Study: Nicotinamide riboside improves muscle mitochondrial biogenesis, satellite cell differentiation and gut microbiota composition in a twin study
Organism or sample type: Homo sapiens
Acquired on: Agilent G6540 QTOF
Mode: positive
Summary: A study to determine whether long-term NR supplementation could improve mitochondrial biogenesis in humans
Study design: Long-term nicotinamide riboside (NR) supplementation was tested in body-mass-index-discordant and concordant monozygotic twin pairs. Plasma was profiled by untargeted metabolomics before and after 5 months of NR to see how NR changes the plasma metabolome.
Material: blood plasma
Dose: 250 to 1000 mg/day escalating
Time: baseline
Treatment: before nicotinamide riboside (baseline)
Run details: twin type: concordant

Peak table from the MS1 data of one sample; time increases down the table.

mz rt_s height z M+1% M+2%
530.282 33 2.0e3 - - -
970.482 33 1.8e3 1 56 -
856.450 33 1.7e3 - - -
148.112 33 1.6e3 - - -
447.311 33 1.6e3 - - -
123.099 33 1.5e3 - - -
1014.508 33 1.5e3 - - -
594.312 33 1.5e3 - - -
1012.498 33 1.4e3 - - -
1100.547 33 1.2e3 - - -
724.368 33 1.1e3 - - -
927.461 33 9.8e2 - - -
824.413 33 9.7e2 - - -
839.419 33 9.6e2 - - -
237.167 33 8.9e2 - - -
322.284 33 7.4e2 - - -
1098.531 33 7.2e2 - - -
679.510 33 6.4e2 - - -
1158.587 34 2.0e3 - - -
607.292 34 2.0e3 - - -
712.342 34 1.7e3 - - -
681.241 34 1.6e3 - - -
170.118 34 1.6e3 - - -
1056.520 34 1.6e3 - - -
1144.571 34 1.5e3 1 53 -
1142.560 34 1.1e3 - - -
363.308 34 1.0e3 - - -
854.434 34 9.3e2 - - -
863.429 34 8.8e2 - - -
890.448 34 8.2e2 - - -
862.436 34 7.7e2 - - -
1156.570 34 7.1e2 - - -
319.130 34 2.7e3 - - -
986.509 34 1.2e3 - - -
333.300 34 1.0e3 - - -
1288.647 34 1.0e3 - - -
601.478 34 8.3e2 - - -
869.438 34 8.0e2 - - -
738.365 34 7.3e2 - - -
595.349 35 2.6e3 - - -
1116.576 35 9.5e2 - - -
480.211 35 2.0e3 - - -
532.297 35 1.9e3 - - -
451.424 35 9.6e2 - - -
349.140 36 2.5e3 - - -
226.160 36 1.6e3 - - -
537.397 36 8.7e2 - - -
262.253 36 7.3e2 - - -
507.378 37 1.7e3 - - -
162.128 37 1.4e3 - - -
934.475 37 8.8e2 - - -
176.143 37 8.1e2 - - -
242.222 37 7.8e2 - - -
992.497 37 7.3e2 - - -
999.504 37 6.2e2 - - -
324.135 37 2.8e3 - - -
182.190 37 2.6e3 - - -
372.223 37 2.1e3 - - -
308.295 37 1.9e3 - - -
149.071 37 1.9e3 - - -
537.535 37 1.2e3 - - -
311.314 37 1.0e3 - - -
316.322 37 8.5e2 - - -
704.204 37 5.3e2 - - -
200.165 38 1.9e3 - - -
529.208 38 1.7e3 1 47 -
182.154 38 1.1e3 - - -
282.280 38 1.0e3 - - -
707.490 38 9.6e2 1 65 -
143.117 38 9.0e2 - - -
129.103 38 8.1e2 - - -
913.465 38 7.7e2 - - -
565.567 38 7.3e2 - - -
649.250 38 2.8e3 1 47 -
126.091 38 2.1e3 - - -
601.264 38 2.1e3 - - -
156.102 38 1.7e3 - - -
105.954 38 1.1e3 - - -
114.056 38 1.1e3 - - -
123.116 38 9.2e2 - - -
300.141 38 9.1e2 - - -
453.399 38 8.5e2 - - -
266.224 38 8.0e2 - - -
1272.624 38 6.1e2 - - -
1506.761 38 5.5e2 - - -
696.345 38 4.3e2 - - -
178.159 39 2.2e3 - - -
709.284 39 1.9e3 - - -
226.217 39 1.4e3 - - -
600.255 39 1.2e3 - - -
285.295 39 1.1e3 - - -
229.198 39 8.3e2 - - -
156.139 40 7.2e2 - - -
184.170 40 6.4e2 - - -
166.063 41 1.3e3 - - -
596.329 42 1.8e3 - - -
690.542 42 1.4e3 - - -
386.325 42 1.3e3 - - -
496.341 42 1.1e3 - - -
826.596 43 2.5e3 1 35 -
